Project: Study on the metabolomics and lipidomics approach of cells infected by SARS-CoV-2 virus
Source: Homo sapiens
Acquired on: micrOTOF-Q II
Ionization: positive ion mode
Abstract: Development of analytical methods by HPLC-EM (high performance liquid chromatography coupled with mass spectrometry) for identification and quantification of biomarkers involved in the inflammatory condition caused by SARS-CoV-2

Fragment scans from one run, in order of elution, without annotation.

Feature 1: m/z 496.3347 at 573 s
	98.9792 | 1985
	104.1040 | 2210
	124.9978 | 9999
	126.0010 | 320
	184.0753 | 2524
	185.0785 | 371
	313.2789 | 497
	478.3297 | 1402
	496.3378 | 8134

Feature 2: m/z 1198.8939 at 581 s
	104.1072 | 1791
	124.9974 | 466
	184.0742 | 1431
	478.3217 | 726
	496.3366 | 9999
	497.3426 | 2237
	498.3395 | 341
	510.3431 | 336
	518.3281 | 611
	679.4069 | 456
	685.5492 | 428
	703.5690 | 1471
	704.5678 | 792
	1198.8997 | 8637

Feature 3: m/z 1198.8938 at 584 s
	104.1022 | 2893
	184.0772 | 1434
	478.3222 | 975
	496.3386 | 9589
	497.3372 | 3347
	518.3178 | 726
	703.5696 | 1819
	704.5678 | 944
	705.5851 | 673
	1198.9037 | 9999

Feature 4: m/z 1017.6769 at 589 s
	104.1046 | 6855
	184.0729 | 281
	313.2806 | 249
	339.2858 | 705
	459.2453 | 379
	460.2490 | 319
	478.3190 | 1152
	479.3356 | 383
	496.3369 | 7616
	497.3410 | 2654
	498.3294 | 569
	504.3592 | 579
	505.3582 | 555
	510.3416 | 334
	522.3494 | 6191
	523.3480 | 1573
	523.5189 | 309
	524.3533 | 551
	525.3766 | 277
	666.5101 | 327
	1017.6860 | 9999

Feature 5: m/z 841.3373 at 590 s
	95.0803 | 682
	104.0971 | 1993
	157.9881 | 629
	300.0109 | 699
	420.2552 | 420
	432.2853 | 716
	439.2318 | 384
	459.2444 | 1153
	461.3890 | 682
	478.3334 | 1153
	479.3300 | 2063
	480.3382 | 857
	481.4886 | 367
	495.3263 | 821
	496.3398 | 9999
	496.6811 | 437
	497.3412 | 8022
	498.3336 | 4423
	518.3091 | 2359
	519.3115 | 594
	523.4684 | 857
	529.0894 | 367
	530.8215 | 350
	532.2109 | 525
	534.2778 | 1014
	544.3290 | 944
	544.4966 | 437
	545.3301 | 1206
	579.2224 | 612
	650.3646 | 472
	730.3222 | 332
	807.3325 | 559
	823.3393 | 454
	824.3572 | 647
	825.3326 | 839
	826.5343 | 472

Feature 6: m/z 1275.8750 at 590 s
	104.1048 | 1659
	184.0694 | 1377
	478.3217 | 713
	496.3362 | 9999
	497.3350 | 3044
	498.3404 | 523
	518.3208 | 691
	522.3499 | 3278
	523.3538 | 914
	534.2910 | 304
	725.5421 | 311
	756.5499 | 853
	780.5469 | 6288
	781.5497 | 2854
	782.5570 | 1675
	783.5734 | 314
	1275.8834 | 4553

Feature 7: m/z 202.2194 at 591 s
	97.9338 | 1063
	100.1055 | 7084
	101.1047 | 1693
	111.9165 | 472
	142.1624 | 9999
	142.9404 | 433
	144.8728 | 512
	146.1926 | 1299
	184.2112 | 1614

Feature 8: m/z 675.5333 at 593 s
	98.9867 | 394
	104.1088 | 631
	124.9979 | 2507
	184.0636 | 298
	200.1552 | 175
	302.0211 | 316
	304.8935 | 158
	327.1917 | 254
	336.1837 | 368
	345.9984 | 210
	373.2056 | 237
	379.2932 | 263
	439.3318 | 280
	478.1870 | 316
	496.3195 | 631
	505.0988 | 228
	518.3253 | 394
	522.3654 | 535
	524.1957 | 245
	533.4182 | 754
	534.4894 | 254
	537.5081 | 403
	544.3199 | 412
	578.2916 | 333
	596.2462 | 307
	619.4561 | 298
	656.4418 | 307
	657.5019 | 377
	658.4058 | 289
	658.9587 | 166
	660.6106 | 289
	661.4833 | 824
	671.7115 | 316
	673.0064 | 184
	673.3105 | 333
	675.5365 | 9999

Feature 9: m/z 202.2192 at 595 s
	100.1101 | 9999
	102.0494 | 463
	102.9810 | 550
	116.0968 | 330
	128.1387 | 330
	142.0452 | 507
	142.1549 | 6762
	143.1632 | 1189
	149.8397 | 463
	161.9236 | 441
	184.2043 | 1057

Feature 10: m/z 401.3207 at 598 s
	77.9268 | 1657
	95.0752 | 442
	98.0945 | 2376
	100.1078 | 1713
	109.1009 | 2154
	110.0655 | 2708
	120.0489 | 1602
	130.0748 | 1657
	151.1085 | 2486
	198.0356 | 1326
	259.2043 | 2209
	268.1237 | 3369
	277.2145 | 9999
	279.0879 | 387
	279.2218 | 1823
	281.6876 | 939
	293.8250 | 1270
	294.2382 | 1105
	295.2325 | 9061
	295.7952 | 608
	296.2313 | 1326
	327.1638 | 1713
	331.2866 | 2154
	332.3017 | 2043
	333.1808 | 1160
	340.3550 | 1492
	341.2563 | 2376
	342.0240 | 2761
	342.2462 | 1989
	345.9801 | 2043
	347.0310 | 773
	365.3186 | 2154
	366.2928 | 2928
	385.2503 | 1989
	398.2511 | 718
	399.2111 | 1492

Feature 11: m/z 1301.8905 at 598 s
	104.1067 | 1783
	496.3438 | 511
	501.2418 | 301
	504.3409 | 360
	518.3299 | 366
	522.3549 | 9999
	523.3544 | 3559
	524.3578 | 434
	544.3252 | 750
	725.5306 | 413
	780.5526 | 5834
	781.5470 | 3049
	782.5538 | 1750
	783.5833 | 469
	806.5617 | 697
	1301.8954 | 3637

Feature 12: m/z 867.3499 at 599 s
	104.1030 | 4279
	165.7948 | 1317
	184.1122 | 2304
	192.9517 | 1687
	297.1130 | 1770
	412.9296 | 782
	423.3249 | 864
	445.2527 | 1645
	460.3123 | 1522
	485.2701 | 1975
	486.2755 | 1029
	501.2460 | 1029
	504.3780 | 2181
	505.3375 | 2181
	506.3870 | 1276
	516.4561 | 1317
	522.3447 | 9545
	523.3507 | 9999
	524.3941 | 1810
	525.0006 | 905
	529.1317 | 1810
	530.0735 | 1152
	531.0797 | 1111
	544.3342 | 8271
	545.0800 | 741
	545.3311 | 2221
	547.3123 | 1235
	560.2885 | 3169
	561.0585 | 1605
	577.0739 | 987
	620.4747 | 1111
	663.1609 | 1522
	666.5071 | 864
	763.5176 | 905
	795.3921 | 1193
	833.5331 | 905
